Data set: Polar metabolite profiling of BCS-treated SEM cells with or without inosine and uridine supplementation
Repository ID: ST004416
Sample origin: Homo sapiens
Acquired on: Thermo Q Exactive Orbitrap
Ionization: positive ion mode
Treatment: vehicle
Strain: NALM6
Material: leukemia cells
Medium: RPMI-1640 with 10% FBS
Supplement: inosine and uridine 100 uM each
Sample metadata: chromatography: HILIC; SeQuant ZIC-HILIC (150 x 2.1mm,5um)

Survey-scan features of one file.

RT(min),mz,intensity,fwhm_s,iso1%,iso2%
6.91,236.150,4.0e5,14,-,-
6.91,122.088,3.9e5,20,-,-
6.91,305.001,3.7e5,17,-,-
6.91,192.043,2.1e5,10,-,-
6.91,813.682,2.1e5,69,-,-
6.91,284.098,1.6e5,68,-,-
6.91,815.696,1.3e5,14,-,-
6.91,203.062,1.2e5,43,-,-
6.93,122.045,9.0e5,16,-,-
6.93,326.088,3.7e5,21,-,-
6.93,271.042,1.8e5,17,-,-
6.93,325.092,1.3e5,9,-,-
6.93,267.107,9.5e4,13,-,-
6.95,298.093,4.4e5,14,-,-
6.95,249.060,3.5e5,17,-,-
6.95,285.137,1.5e5,40,-,-
6.95,251.095,1.4e5,49,-,-
6.95,472.110,1.3e5,13,-,-
6.95,315.174,1.2e5,33,-,-
6.95,344.994,1.1e5,12,-,-
6.95,117.068,1.1e5,28,-,-
6.95,769.554,9.2e4,10,-,-
6.95,229.957,9.1e4,8,-,-
6.97,253.104,4.8e5,78,-,-
6.97,303.049,3.1e5,14,-,-
6.97,331.044,3.0e5,18,-,-
6.97,265.107,2.8e5,24,-,-
6.97,122.119,2.6e5,23,-,-
6.97,122.090,2.4e5,25,-,-
6.97,73.052,1.6e5,22,-,-
6.97,193.047,1.5e5,17,-,-
6.97,71.939,1.5e5,44,-,-
6.97,155.107,1.0e5,32,-,-
6.99,266.104,9.3e5,25,-,-
6.99,233.113,5.1e5,17,-,-
6.99,294.098,2.8e5,21,-,-
6.99,196.073,2.0e5,22,-,-
6.99,209.003,1.7e5,23,-,-
6.99,330.048,1.4e5,7,-,-
6.99,500.105,1.3e5,8,-,-
